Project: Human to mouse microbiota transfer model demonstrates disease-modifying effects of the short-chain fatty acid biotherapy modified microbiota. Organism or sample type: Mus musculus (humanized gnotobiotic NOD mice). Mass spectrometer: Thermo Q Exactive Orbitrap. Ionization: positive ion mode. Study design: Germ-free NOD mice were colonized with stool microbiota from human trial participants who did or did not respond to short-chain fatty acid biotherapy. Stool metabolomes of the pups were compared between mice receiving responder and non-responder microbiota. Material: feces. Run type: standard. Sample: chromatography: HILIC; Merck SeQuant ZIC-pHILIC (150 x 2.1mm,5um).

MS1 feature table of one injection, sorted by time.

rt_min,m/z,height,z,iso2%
3.77,213.1858,2.1e5,-,-
3.77,318.1915,2.0e5,-,-
3.77,316.1749,2.0e5,-,-
3.77,266.2332,1.9e5,-,-
3.77,364.2426,1.8e5,-,-
3.79,342.0952,3.5e5,-,-
3.79,296.1711,3.3e5,-,-
3.79,217.1441,3.0e5,-,-
3.79,294.2434,2.4e5,-,-
3.79,256.1649,2.2e5,-,-
3.79,205.1079,2.0e5,-,-
3.79,185.1542,2.0e5,-,-
3.79,291.1996,1.8e5,-,-
3.79,218.1391,1.8e5,-,-
3.79,288.1810,1.7e5,-,-
3.79,167.1435,1.7e5,-,-
3.79,127.1120,1.5e5,-,-
3.79,279.2725,1.4e5,-,-
3.80,250.2014,5.7e5,-,-
3.80,95.0856,5.4e5,-,-
3.80,226.2168,4.5e5,-,-
3.80,209.1542,3.5e5,-,-
3.80,195.1025,3.0e5,-,-
3.80,228.2324,2.7e5,-,-
3.80,111.1170,2.0e5,-,-
3.80,360.2387,1.8e5,-,-
3.80,257.1756,1.8e5,-,-
3.82,325.1187,3.2e5,-,-
3.82,160.0761,2.7e5,-,-
3.82,243.1596,2.7e5,-,-
3.82,211.0551,1.6e5,-,-
3.82,310.1267,1.2e5,-,-
3.83,149.1328,5.2e5,-,-
3.83,213.1489,4.6e5,-,-
3.83,223.1697,2.5e5,-,-
3.83,384.2960,2.2e5,-,-
3.83,97.0649,2.0e5,-,-
3.83,252.1809,2.0e5,-,-
3.83,287.2018,1.9e5,-,-
3.83,142.1174,1.3e5,-,-
3.85,266.1609,4.1e5,-,-
3.85,215.1646,3.5e5,-,-
3.85,272.2221,3.3e5,-,-
3.85,333.2065,3.0e5,-,-
3.85,300.1808,3.0e5,-,-
3.85,229.1812,2.3e5,-,-
3.85,251.2005,2.3e5,-,-
3.85,179.1071,2.2e5,-,-
3.85,113.0599,2.0e5,-,-
3.85,155.0472,2.0e5,-,-
3.85,392.2880,1.5e5,-,-
3.86,242.2120,2.2e5,-,-
3.86,249.1482,1.4e5,-,-
3.88,327.1346,5.6e5,-,-
3.88,197.1542,3.4e5,-,-
3.88,148.0761,2.7e5,-,-
3.88,340.8819,2.0e5,-,-
3.88,293.1751,1.8e5,-,-
3.88,221.1539,1.5e5,-,-
3.90,236.1032,5.7e5,-,-
3.90,198.1857,5.1e5,-,-
3.90,250.1784,4.3e5,-,-
3.90,175.1487,3.0e5,-,-
3.90,376.1597,2.5e5,-,-
3.90,250.8923,2.0e5,-,-
3.90,215.1281,1.7e5,-,-
3.91,195.1386,5.6e5,-,-
3.91,326.2537,3.8e5,-,-
3.91,175.0970,3.6e5,-,-
3.91,118.0653,3.1e5,-,-
3.91,134.0895,3.1e5,-,-
3.91,207.0793,3.0e5,-,-
3.91,143.1070,3.0e5,-,-
3.91,241.1437,3.0e5,-,-
3.91,303.2325,2.9e5,-,-
3.91,239.1640,2.9e5,-,-
3.91,243.1128,2.1e5,-,-
3.91,210.1851,1.5e5,-,-
3.93,225.1492,4.5e5,-,-
3.93,125.0963,4.1e5,-,-
3.93,235.1550,3.9e5,-,-
3.93,186.1858,3.2e5,-,-
3.93,273.2218,2.9e5,-,-
3.93,400.2904,2.4e5,-,-
3.93,200.0745,2.3e5,-,-
3.93,295.1906,2.2e5,-,-
3.93,111.0806,2.2e5,-,-
3.93,128.9488,1.7e5,-,-
3.93,222.1135,1.7e5,-,-
3.93,679.5721,1.6e5,-,-
3.93,179.1436,1.5e5,-,-
3.94,309.2273,5.3e5,-,-
3.94,199.1335,2.9e5,-,-
3.94,222.1489,2.0e5,-,-
3.94,93.0699,1.6e5,-,-
3.96,168.1235,4.4e5,-,-
3.96,191.1651,3.6e5,-,-
3.96,240.1961,3.4e5,-,-
3.96,475.3258,3.0e5,-,-
3.96,260.1857,2.7e5,-,-
3.96,208.1525,2.2e5,-,-
3.96,268.2124,2.1e5,-,-
3.96,295.2109,2.1e5,-,-
3.96,351.7521,2.0e5,-,-
3.96,472.3780,1.9e5,-,-
3.96,262.1437,1.6e5,-,-
3.96,365.2079,1.5e5,-,-
3.97,193.1591,5.6e5,-,-
3.97,373.2121,5.5e5,-,-
3.97,202.1443,3.2e5,-,-
3.97,232.1909,3.1e5,-,-
3.97,184.1700,3.0e5,-,-
3.97,357.1815,2.0e5,-,-
3.97,208.1185,2.0e5,-,-
3.97,137.0963,1.9e5,-,-
3.97,271.0948,1.8e5,-,-
3.97,316.1745,1.5e5,-,-
3.99,183.1386,4.8e5,-,-
3.99,318.1549,3.6e5,-,-
3.99,353.2299,2.0e5,-,-
3.99,213.1121,1.7e5,-,-
3.99,162.9294,1.5e5,-,-
4.00,224.2162,3.7e5,-,-
4.00,218.0927,2.9e5,-,-
4.00,149.0452,2.7e5,-,-
4.00,146.1260,2.5e5,-,-
4.00,253.1435,2.2e5,-,-
4.00,340.2169,2.0e5,-,-
4.00,190.0721,1.9e5,-,-
4.02,224.1494,5.8e5,-,-
4.02,224.2288,4.8e5,-,-
4.02,331.2544,4.6e5,2,-
4.02,267.1594,3.8e5,-,-
4.02,218.1545,3.1e5,-,-
4.02,374.2145,2.8e5,-,-
4.02,237.1485,2.4e5,-,-
4.02,405.2011,2.4e5,-,-
4.02,137.1327,2.0e5,-,-
4.02,225.1119,1.8e5,-,-
4.02,307.1759,1.7e5,-,-
4.02,260.1497,1.7e5,-,-
4.02,189.1489,1.6e5,-,-
4.02,113.0711,1.5e5,-,-
4.04,270.1031,5.3e5,-,-
4.04,203.1286,3.9e5,-,-
4.04,605.2293,3.7e5,-,-
4.04,224.1674,3.3e5,-,-
4.04,268.1920,2.4e5,-,-
4.04,477.2561,2.0e5,-,-
4.04,215.1279,1.8e5,-,-
4.04,164.1364,1.7e5,-,-
4.04,208.0982,1.6e5,-,-
4.04,158.0814,1.5e5,-,-
4.04,328.1964,1.5e5,-,-
4.05,180.1598,3.9e5,-,-
4.05,258.2065,3.7e5,-,-
4.05,211.0968,2.7e5,-,-
4.05,210.1676,2.2e5,-,-
4.05,147.0806,2.2e5,-,-
4.05,167.0540,1.4e5,-,-
4.05,228.2322,1.3e5,-,-
4.07,652.4116,4.6e5,1,-
4.07,196.0973,3.8e5,-,-
4.07,149.0600,3.2e5,-,-
4.07,309.0881,3.1e5,-,-
4.07,209.0690,1.6e5,-,-
4.07,201.2048,1.3e5,-,-
4.08,438.2678,4.4e5,-,-
4.08,207.1328,4.0e5,-,-
4.08,227.1282,3.2e5,-,-
4.08,696.4382,3.0e5,-,-
4.08,275.0295,2.8e5,-,-
4.08,232.0971,2.5e5,-,-
4.08,202.1078,2.1e5,-,-
4.08,224.1561,1.9e5,-,-
4.08,100.1122,1.8e5,-,-
4.08,170.1541,1.8e5,-,-
4.08,241.1805,1.6e5,-,-
4.08,537.2181,1.6e5,-,-
4.08,295.1113,1.5e5,-,-
4.08,127.0867,1.2e5,-,-
4.10,246.1702,4.4e5,-,-
4.10,201.1494,2.4e5,-,-
4.10,160.0974,1.6e5,-,-
4.10,190.1264,1.6e5,-,-
4.10,203.1075,1.6e5,-,-
4.11,318.1914,2.1e5,-,-
4.11,152.1067,1.8e5,-,-
4.13,277.2304,3.8e5,-,-
4.13,181.1227,3.1e5,-,-
4.13,123.0806,2.7e5,-,-
4.13,193.1230,2.6e5,-,-
4.13,100.0758,2.0e5,-,-
4.14,253.0480,4.1e5,-,-
4.14,173.1656,1.9e5,-,-
4.14,183.1173,1.7e5,-,-
4.14,191.1282,1.6e5,-,-
4.14,181.1589,1.4e5,-,-
4.16,219.1385,4.1e5,-,-
4.16,522.2473,3.0e5,-,-
4.16,89.8412,2.8e5,-,-
4.16,87.5092,2.0e5,-,-
4.16,235.0368,1.9e5,-,-
4.16,515.2388,1.9e5,-,-
4.17,294.1187,4.4e5,-,-
4.17,335.1276,3.8e5,-,-
4.17,216.1235,3.1e5,-,-
4.17,341.1138,2.6e5,-,-
4.17,262.1650,2.3e5,-,-
4.17,214.1003,2.2e5,-,-
4.17,128.0708,2.2e5,-,-
4.17,89.7275,2.0e5,-,-
4.17,914.5381,1.8e5,-,-
4.17,177.0916,1.6e5,-,-
4.19,1222.8513,3.8e5,-,-
4.19,210.0878,3.4e5,-,-
4.19,314.2175,2.8e5,-,-
4.19,501.2666,2.5e5,-,-
4.19,371.3275,2.1e5,-,-
4.19,342.2485,2.0e5,-,-
4.19,165.0914,2.0e5,-,-
4.19,89.1780,2.0e5,-,-
4.19,228.1601,1.8e5,-,-
4.20,192.1025,3.3e5,-,-
4.20,285.0947,3.2e5,-,-
4.20,177.1279,2.8e5,-,-
4.20,156.1022,2.2e5,-,-
4.20,636.4824,1.7e5,-,-
4.22,410.4330,4.0e5,-,-
4.22,187.1335,3.6e5,-,-
4.22,340.2378,2.8e5,-,-
4.22,115.0392,2.5e5,-,-
4.22,256.1653,2.2e5,-,-
4.22,214.1440,1.9e5,-,-
4.22,631.4310,1.6e5,-,-
4.24,866.5368,4.5e5,-,-
4.24,830.0578,4.4e5,-,-
4.24,270.1916,3.6e5,-,-
4.24,497.3683,2.4e5,-,-
4.24,125.0600,2.1e5,-,-
4.24,275.2008,2.0e5,-,-
4.24,180.1752,1.7e5,-,-
4.24,472.2747,1.7e5,-,-
4.24,102.7063,1.6e5,-,-
4.24,130.8765,1.6e5,-,-
4.24,145.0499,1.6e5,-,-
4.24,262.1441,1.5e5,-,-
4.25,1257.8253,4.0e5,-,-
4.25,360.1973,3.2e5,-,-
4.25,159.1172,3.2e5,-,-
4.25,194.1021,2.7e5,-,-
4.25,392.2888,2.2e5,-,-
4.25,221.1540,2.1e5,-,-
4.25,303.2321,1.9e5,-,-
4.25,351.7526,1.5e5,-,-
4.25,217.1994,1.5e5,-,-
4.27,336.2535,4.1e5,-,-
4.27,235.1079,3.8e5,-,-
4.27,266.1732,3.6e5,-,-
4.27,357.2341,3.4e5,-,-
4.27,1194.9155,2.8e5,-,-
4.27,87.3966,2.6e5,-,-
4.27,202.1808,2.2e5,-,-
4.27,516.2380,2.0e5,-,-
4.27,172.0974,1.6e5,-,-
4.27,232.1911,1.6e5,-,-
4.27,225.1124,1.5e5,-,-
4.28,218.1391,5.6e5,-,-
4.28,179.0708,3.2e5,-,-
4.28,358.2588,2.2e5,-,-
4.28,171.1384,2.2e5,-,-
4.28,783.5766,2.1e5,-,-
4.28,410.5444,2.1e5,-,-
4.28,894.5592,2.0e5,-,-
4.28,283.1539,1.8e5,-,-
4.28,92.0424,1.8e5,-,-
4.30,891.5582,5.7e5,-,-
4.30,87.2850,5.3e5,-,-
4.30,321.2581,4.3e5,-,-
4.30,1258.8324,4.2e5,1,-
4.30,89.8420,3.9e5,-,-
4.30,1221.8491,3.6e5,-,-
4.30,867.5317,3.4e5,-,-
4.30,87.5109,3.1e5,-,-
4.30,243.2104,3.0e5,-,-
4.30,207.1960,2.9e5,-,-
4.30,477.3104,2.8e5,-,-
4.30,156.1386,2.4e5,-,-
4.30,192.1599,2.4e5,-,-
4.30,351.2172,2.3e5,-,-
4.30,193.1345,1.9e5,-,-
4.30,273.2216,1.9e5,-,-
4.30,515.2377,1.8e5,-,-
4.30,253.1649,1.5e5,-,-
4.31,410.2531,5.0e5,-,-
4.31,96.0445,4.2e5,-,-
4.31,627.3733,3.9e5,-,-
4.31,272.2588,3.6e5,-,-
4.31,215.1797,3.4e5,-,-
4.31,604.3886,3.2e5,-,-
4.31,789.6049,2.9e5,-,-
4.31,392.3157,2.1e5,-,-
4.31,133.3190,1.8e5,-,-
4.31,189.1127,1.8e5,-,-
4.31,176.0347,1.7e5,-,-
4.33,131.1069,5.5e5,-,-
4.33,473.2415,4.5e5,-,-
4.33,240.1436,4.0e5,-,-
4.33,127.1120,2.5e5,-,-
4.33,186.1131,2.4e5,-,-
4.33,184.1700,2.1e5,-,-
4.33,357.2056,1.9e5,-,-
4.33,184.1337,1.9e5,-,-
4.33,211.1441,1.5e5,-,-
4.34,830.5602,4.9e5,-,-
4.34,868.5371,2.0e5,-,-
4.34,179.1071,2.0e5,-,-
4.34,1223.8523,1.9e5,-,-
4.34,184.1055,1.6e5,-,-
4.34,711.5203,1.6e5,-,-
4.34,102.8313,1.2e5,-,-
4.36,117.0912,3.2e5,-,-
4.36,373.2729,2.4e5,-,-
4.36,307.0967,2.3e5,-,-
4.36,415.2592,2.2e5,-,-
4.36,364.2125,1.8e5,-,-
4.36,360.2888,1.6e5,-,-
4.36,275.1066,1.4e5,-,-
4.36,202.1079,1.4e5,-,-
4.37,209.1387,5.8e5,-,-
4.37,810.5844,5.5e5,-,-
4.37,767.5795,2.6e5,1,-
4.37,261.1851,1.8e5,-,-
4.37,237.1852,1.2e5,-,-
4.39,841.0482,2.7e5,-,-
4.39,194.1472,2.2e5,-,-
4.39,786.6730,2.0e5,-,-
4.39,254.1605,1.8e5,-,-
4.39,240.2323,1.2e5,-,-
4.40,152.1071,1.8e5,-,-
4.40,935.5208,1.5e5,-,-
4.40,182.1545,1.4e5,-,-
4.40,341.1141,1.3e5,-,-
4.40,262.1441,1.2e5,-,-
4.42,268.1760,2.5e5,-,-
4.42,472.3763,1.9e5,-,-
4.42,368.2433,1.7e5,-,-
4.42,228.1602,1.6e5,-,-
4.42,95.0857,1.5e5,-,-
4.42,170.1542,1.5e5,-,-
4.42,271.1535,1.3e5,-,-
4.43,274.1079,2.8e5,-,-
4.43,215.1278,2.3e5,-,-
4.43,226.1652,2.0e5,-,-
4.43,501.2662,2.0e5,-,-
4.43,218.0927,1.9e5,-,-
4.43,751.5117,1.6e5,-,-
4.43,103.9557,1.4e5,-,-
4.43,189.1028,1.3e5,-,-
4.43,682.5212,1.2e5,-,-
4.43,320.2302,1.2e5,-,-
4.43,294.2069,1.0e5,-,-
4.45,417.2889,4.8e5,-,-
4.45,585.3891,1.7e5,-,-
4.45,213.1687,1.4e5,-,-
4.45,225.1236,1.2e5,-,-
4.45,194.1550,1.2e5,-,-
4.45,433.2589,1.1e5,-,-
4.45,111.0442,1.0e5,-,-
4.47,210.1704,5.7e5,-,-
4.47,424.3429,1.6e5,-,-
4.48,248.0920,1.5e5,-,-
4.48,659.3782,1.3e5,-,-
4.48,274.1653,1.3e5,-,-
4.48,371.2283,1.3e5,-,-
4.48,453.2397,1.1e5,-,-
4.50,340.2166,2.2e5,-,-
4.50,223.1543,2.1e5,-,-
4.50,93.2085,1.3e5,-,-
4.50,160.0690,9.8e4,-,-
4.51,345.2312,3.0e5,-,-
4.51,188.1651,2.2e5,-,-
4.51,611.3566,1.9e5,-,-
4.51,914.5402,1.5e5,-,-
4.51,415.2110,1.5e5,-,-
4.51,477.2572,1.4e5,-,-
4.51,140.0708,1.2e5,-,-
4.51,192.1239,1.2e5,-,-
4.51,165.0664,1.2e5,-,-
4.51,342.2654,9.7e4,-,-
4.51,131.0859,9.3e4,-,-
4.51,271.0951,8.7e4,-,-
4.53,210.1129,1.5e5,-,-
4.53,253.1801,1.3e5,-,-
4.53,260.1498,1.0e5,-,-
4.54,146.1179,3.4e5,-,-
4.54,327.2014,2.8e5,-,-
4.54,197.0811,2.3e5,-,-
4.54,467.1932,1.9e5,-,-
4.54,606.2301,1.9e5,-,-
